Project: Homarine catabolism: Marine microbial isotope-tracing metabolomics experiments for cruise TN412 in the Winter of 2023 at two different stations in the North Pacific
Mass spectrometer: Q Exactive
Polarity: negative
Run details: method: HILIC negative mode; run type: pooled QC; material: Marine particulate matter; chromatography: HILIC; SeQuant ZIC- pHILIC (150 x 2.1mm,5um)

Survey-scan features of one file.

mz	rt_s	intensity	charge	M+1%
84.019	5	5.3e5	-	-
100.039	5	4.0e5	-	-
154.062	5	4.0e5	-	-
228.070	5	3.4e5	-	-
88.003	5	2.4e5	-	-
124.015	5	2.3e5	-	-
124.003	5	1.4e5	-	-
152.034	5	9.5e4	-	-
119.048	5	6.3e4	-	-
85.998	8	5.4e5	-	-
136.891	8	2.0e5	-	-
100.001	8	1.1e5	-	-
230.936	8	8.1e4	-	-
94.979	9	5.3e5	-	-
61.017	9	3.4e5	-	-
272.922	9	2.5e5	-	-
229.935	9	1.5e5	-	-
189.942	9	1.5e5	-	-
401.370	9	1.5e5	-	-
348.388	9	1.1e5	-	-
114.935	9	8.5e4	-	-
190.943	9	7.9e4	-	-
295.406	9	6.7e4	-	-
268.925	9	5.3e5	-	-
206.950	9	4.8e5	-	-
144.975	9	4.3e5	-	-
546.825	9	3.3e5	-	-
312.914	9	2.2e5	-	-
718.762	9	1.8e5	-	-
559.815	9	1.7e5	-	-
632.793	9	1.5e5	-	-
579.811	9	1.2e5	-	-
685.777	9	1.2e5	-	-
368.384	9	1.1e5	-	-
484.850	9	9.8e4	-	-
453.850	9	9.7e4	-	-
738.757	9	8.1e4	-	-
312.012	9	7.6e4	-	-
204.913	9	7.5e4	-	-
272.019	9	5.9e4	-	-
61.017	10	2.5e5	-	-
824.725	10	2.1e5	-	-
665.779	10	1.4e5	-	-
314.900	10	1.4e5	-	-
117.018	10	1.2e5	-	-
771.743	10	8.6e4	-	-
377.983	10	8.3e4	-	-
402.872	10	7.9e4	-	-
526.828	10	7.4e4	-	-
135.970	10	6.5e4	-	-
82.960	10	5.5e4	-	-
211.911	10	5.4e4	-	-
293.176	10	4.9e4	-	-
61.000	11	3.8e5	-	-
145.983	11	3.0e5	-	-
229.084	11	7.9e4	-	-
155.035	11	5.3e4	-	-
255.100	11	5.1e4	-	-
218.105	11	5.1e4	-	-
111.055	12	4.6e5	-	-
133.059	12	1.0e5	-	-
211.073	12	8.9e4	-	-
199.073	12	8.3e4	-	-
348.888	12	5.2e4	-	-
108.032	12	4.8e4	-	-
137.054	12	4.5e4	-	-
176.093	13	6.0e4	-	-
146.046	13	5.4e4	-	-
152.082	13	5.1e4	-	-
91.021	14	1.5e5	-	-
61.027	14	5.9e4	-	-
189.089	15	5.8e4	-	-
244.906	15	4.9e4	-	-
146.024	16	4.7e4	-	-
473.283	19	4.6e4	-	-
124.001	20	6.1e4	-	-
117.091	21	7.4e4	-	-
76.003	25	7.1e4	-	-
239.140	25	4.7e4	-	-
61.017	26	3.0e5	-	-
61.017	26	1.6e5	-	-
61.027	27	8.1e4	-	-
224.094	27	5.2e4	-	-
215.009	28	5.6e4	-	-
61.001	29	1.7e5	-	-
66.017	30	5.2e4	-	-
117.020	32	8.7e4	-	-
180.077	32	5.5e4	-	-
164.057	32	5.0e4	-	-
183.067	33	1.2e5	-	-
114.935	33	7.3e4	-	-
148.070	33	6.3e4	-	-
170.047	33	5.2e4	-	-
189.089	33	5.1e4	-	-
154.061	33	5.0e4	-	-
211.073	34	7.1e4	-	-
214.109	34	5.2e4	-	-
242.105	34	5.0e4	-	-
252.100	34	4.8e4	-	-
178.062	35	5.7e4	-	-
61.001	36	4.1e5	-	-
377.983	36	4.6e4	-	-
108.044	38	5.6e4	-	-
473.283	38	5.5e4	-	-
401.872	38	5.0e4	-	-
579.811	39	8.6e4	-	-
149.054	39	5.8e4	-	-
283.630	39	4.9e4	-	-
148.112	40	5.8e4	-	-
158.035	40	4.7e4	-	-
249.977	45	4.4e5	-	-
206.046	45	9.2e4	-	-
146.965	47	7.1e4	-	-
99.019	48	1.9e5	-	-
124.059	48	6.3e4	-	-
126.030	48	4.8e4	-	-
157.011	48	4.7e4	-	-
149.082	49	7.9e4	-	-
129.045	49	6.0e4	-	-
311.169	49	5.4e4	-	-
87.008	49	5.2e4	-	-
256.236	49	1.3e5	-	-
293.176	49	5.9e4	-	-
239.140	49	5.3e4	-	-
61.027	49	5.0e4	-	-
284.268	50	9.9e4	-	-
61.017	51	1.2e5	-	-
205.073	51	7.5e4	-	-
197.083	51	7.3e4	-	-
187.098	51	7.1e4	-	-
179.093	51	6.6e4	-	-
149.071	51	6.5e4	-	-
215.093	51	5.6e4	-	-
126.066	51	5.6e4	-	-
249.970	52	1.5e5	-	-
61.002	53	1.8e5	-	-
223.073	53	5.6e4	-	-
148.070	53	5.4e4	-	-
199.170	53	4.9e4	-	-
61.004	54	7.1e4	-	-
85.003	54	4.6e4	-	-
117.019	55	1.1e5	-	-
176.046	55	6.7e4	-	-
80.024	55	6.2e4	-	-
266.116	55	5.9e4	-	-
180.077	55	5.8e4	-	-
170.047	55	5.8e4	-	-
151.070	55	5.5e4	-	-
132.019	55	5.4e4	-	-
182.047	56	7.0e4	-	-
215.105	56	5.0e4	-	-
82.048	56	4.8e4	-	-
99.055	58	7.8e4	-	-
122.054	58	7.0e4	-	-
139.062	58	6.1e4	-	-
158.055	58	5.6e4	-	-
242.105	58	5.5e4	-	-
240.089	58	4.8e4	-	-
76.987	59	3.6e5	-	-
134.071	59	2.5e5	-	-
214.081	59	1.1e5	-	-
147.030	59	9.2e4	-	-
336.328	59	7.7e4	-	-
164.057	59	6.9e4	-	-
66.017	59	6.8e4	-	-
718.762	59	5.2e4	-	-
214.109	59	4.8e4	-	-
108.044	59	4.7e4	-	-
199.073	59	1.2e5	-	-
149.054	59	7.2e4	-	-
189.089	59	6.3e4	-	-
160.070	59	6.2e4	-	-
224.094	59	5.9e4	-	-
178.061	59	5.9e4	-	-
131.060	59	5.8e4	-	-
217.084	59	5.4e4	-	-
215.068	59	5.2e4	-	-
226.110	59	5.0e4	-	-
155.035	60	8.1e4	-	-
129.091	60	6.1e4	-	-
252.101	60	5.3e4	-	-
195.067	61	5.3e4	-	-
824.725	63	5.6e4	-	-
95.979	64	5.2e4	-	-
115.039	64	4.8e4	-	-
124.000	65	5.5e4	-	-
123.030	66	6.0e4	-	-
215.105	66	5.2e4	-	-
145.059	66	5.1e4	-	-
87.008	68	5.7e4	-	-
85.998	69	5.0e4	-	-
151.070	69	4.5e4	-	-
170.046	69	4.5e4	-	-
61.017	70	1.4e5	-	-
192.089	70	5.4e4	-	-
72.992	70	5.8e4	-	-
108.032	70	5.7e4	-	-
61.036	71	6.7e4	-	-
242.105	72	4.6e4	-	-
108.044	73	4.7e4	-	-
179.093	74	5.1e4	-	-
165.041	75	6.1e4	-	-
151.039	76	5.2e4	-	-
71.013	79	6.9e4	-	-
158.054	79	5.6e4	-	-
298.943	81	5.1e5	-	-
64.005	81	5.3e4	-	-
149.054	81	5.0e4	-	-
272.019	81	4.5e4	-	-
351.045	82	2.2e5	-	-
365.061	82	8.9e4	-	-
140.977	82	5.4e4	-	-
239.140	82	5.3e4	-	-
301.048	83	1.9e5	-	-
197.083	83	6.5e4	-	-
240.100	83	5.9e4	-	-
95.979	83	5.3e4	-	-
215.105	83	5.3e4	-	-
445.211	83	4.8e4	-	-
315.064	84	1.0e5	-	-
141.066	84	5.0e4	-	-
287.033	86	1.1e5	-	-
121.029	86	5.3e4	-	-
239.129	87	5.3e4	-	-
237.036	88	1.9e5	-	-
309.171	88	1.1e5	-	-
189.089	88	7.7e4	-	-
129.045	88	5.8e4	-	-
170.072	88	4.9e4	-	-
293.176	89	3.6e5	1	26
61.001	89	3.0e5	-	-
141.001	89	1.3e5	-	-
148.112	89	6.0e4	-	-
212.018	89	5.2e4	-	-
61.017	90	2.2e5	-	-
160.062	90	1.9e5	-	-
387.170	90	9.0e4	-	-
134.054	90	7.8e4	-	-
99.055	90	7.5e4	-	-
96.019	90	5.1e4	-	-
123.030	90	4.9e4	-	-
151.070	90	4.7e4	-	-
96.056	91	3.8e5	-	-
199.170	91	2.5e5	-	-
104.024	91	1.9e5	-	-
98.035	91	1.7e5	-	-
139.050	91	1.1e5	-	-
119.035	91	1.1e5	-	-
401.088	91	6.8e4	-	-
152.082	91	5.1e4	-	-
187.081	92	7.3e4	-	-
226.073	92	6.5e4	-	-
217.084	92	5.5e4	-	-
84.027	92	1.4e5	-	-
71.013	92	6.6e4	-	-
266.116	92	6.2e4	-	-
66.017	92	5.8e4	-	-
90.009	93	4.9e5	-	-
121.040	93	3.5e5	-	-
198.078	93	3.3e5	-	-
161.046	93	2.4e5	-	-
174.078	93	2.2e5	-	-
188.094	93	1.9e5	-	-
123.067	93	1.8e5	-	-
148.062	93	1.8e5	-	-
210.078	93	1.8e5	-	-
147.030	93	1.6e5	-	-
158.072	93	1.5e5	-	-
127.050	93	1.5e5	-	-
228.089	93	1.4e5	-	-
174.067	93	1.3e5	-	-
142.040	93	1.3e5	-	-
137.046	93	1.2e5	-	-
218.105	93	1.1e5	-	-
117.020	93	1.1e5	-	-
239.105	93	1.0e5	-	-
329.128	93	9.8e4	-	-
211.073	93	9.8e4	-	-
126.030	93	9.7e4	-	-
61.036	93	8.6e4	-	-
146.046	93	8.2e4	-	-
61.027	93	8.1e4	-	-
178.073	93	7.9e4	-	-
176.093	93	7.9e4	-	-
241.084	93	7.9e4	-	-
132.019	93	7.8e4	-	-
185.154	93	7.7e4	-	-
179.093	93	7.6e4	-	-
141.066	93	7.1e4	-	-
257.116	93	7.1e4	-	-
110.071	93	6.1e4	-	-
212.132	93	6.0e4	-	-
215.069	93	5.9e4	-	-
185.046	93	5.5e4	-	-
188.082	93	5.3e4	-	-
162.030	93	4.8e4	-	-
118.991	94	1.6e5	-	-
122.071	94	1.3e5	-	-
169.051	94	1.0e5	-	-
252.100	94	8.0e4	-	-
131.060	94	6.6e4	-	-
312.011	94	5.9e4	-	-
97.003	94	5.8e4	-	-
283.637	94	5.0e4	-	-
162.982	95	2.7e5	-	-
61.017	95	2.1e5	-	-
229.084	95	7.3e4	-	-
251.105	95	6.2e4	-	-
172.051	95	5.9e4	-	-
103.029	95	5.4e4	-	-
96.056	96	4.3e5	-	-
93.008	96	3.1e5	-	-
89.013	96	3.0e5	-	-
225.089	96	2.1e5	-	-
183.067	96	1.7e5	-	-
156.056	96	1.6e5	-	-
203.093	96	1.6e5	-	-
120.019	96	1.4e5	-	-
243.100	96	1.2e5	-	-
137.071	96	1.1e5	-	-
64.005	96	9.1e4	-	-
193.073	96	9.1e4	-	-
255.100	96	7.9e4	-	-
223.074	96	7.5e4	-	-
160.070	96	7.3e4	-	-
108.044	96	7.2e4	-	-
126.066	96	7.0e4	-	-
164.065	96	6.0e4	-	-
224.094	96	5.9e4	-	-
107.060	96	5.8e4	-	-
147.075	96	5.7e4	-	-
177.041	96	5.7e4	-	-
187.133	96	4.7e4	-	-
199.081	96	4.7e4	-	-
171.138	97	3.1e5	-	-
84.044	97	2.0e5	-	-
204.089	97	1.5e5	-	-
225.113	97	6.8e4	-	-
89.023	97	6.7e4	-	-
172.070	97	6.4e4	-	-
209.095	98	4.5e5	1	12
449.203	98	2.6e5	1	26
125.035	98	1.9e5	-	-
138.030	98	1.2e5	-	-
115.050	98	8.8e4	-	-
231.100	98	6.9e4	-	-
239.140	98	6.6e4	-	-
112.039	98	6.4e4	-	-
288.998	98	6.0e4	-	-
214.109	98	5.9e4	-	-
119.060	99	2.3e5	-	-
137.035	99	1.8e5	-	-
94.040	99	1.6e5	-	-
114.019	99	1.6e5	-	-
76.003	99	1.2e5	-	-
72.008	99	1.2e5	-	-
165.040	99	1.1e5	-	-
147.055	99	9.1e4	-	-
73.016	99	8.5e4	-	-
148.070	99	7.7e4	-	-
205.073	99	6.3e4	-	-
74.993	99	6.3e4	-	-
149.054	99	6.1e4	-	-
173.005	99	6.1e4	-	-
72.992	99	6.0e4	-	-
313.145	99	5.7e4	-	-
124.059	99	5.5e4	-	-
220.083	99	5.1e4	-	-
175.098	99	4.8e4	-	-
149.071	99	4.8e4	-	-
173.118	100	1.3e5	-	-
119.048	100	1.0e5	-	-
242.105	100	8.1e4	-	-
215.094	100	6.2e4	-	-
221.082	101	5.1e4	-	-
89.042	102	1.4e5	-	-
199.043	102	1.1e5	-	-
199.097	102	8.8e4	-	-
211.133	102	5.2e4	-	-
95.979	103	5.2e4	-	-
177.091	104	1.9e5	-	-
184.967	105	5.3e4	-	-
271.086	106	6.9e4	-	-
114.935	106	5.2e4	-	-
319.140	107	3.0e5	-	-
173.022	107	7.0e4	-	-
122.054	107	5.5e4	-	-
223.073	107	5.2e4	-	-
179.034	109	9.6e4	-	-
214.968	110	1.8e5	-	-
96.976	111	4.8e4	-	-
251.105	112	6.2e4	-	-
115.039	112	5.1e4	-	-
165.019	114	5.4e4	-	-
197.082	115	1.3e5	-	-
159.007	115	7.8e4	-	-
107.060	115	4.7e4	-	-
392.846	116	1.2e5	-	-
390.848	116	1.1e5	-	-
604.851	116	7.8e4	-	-
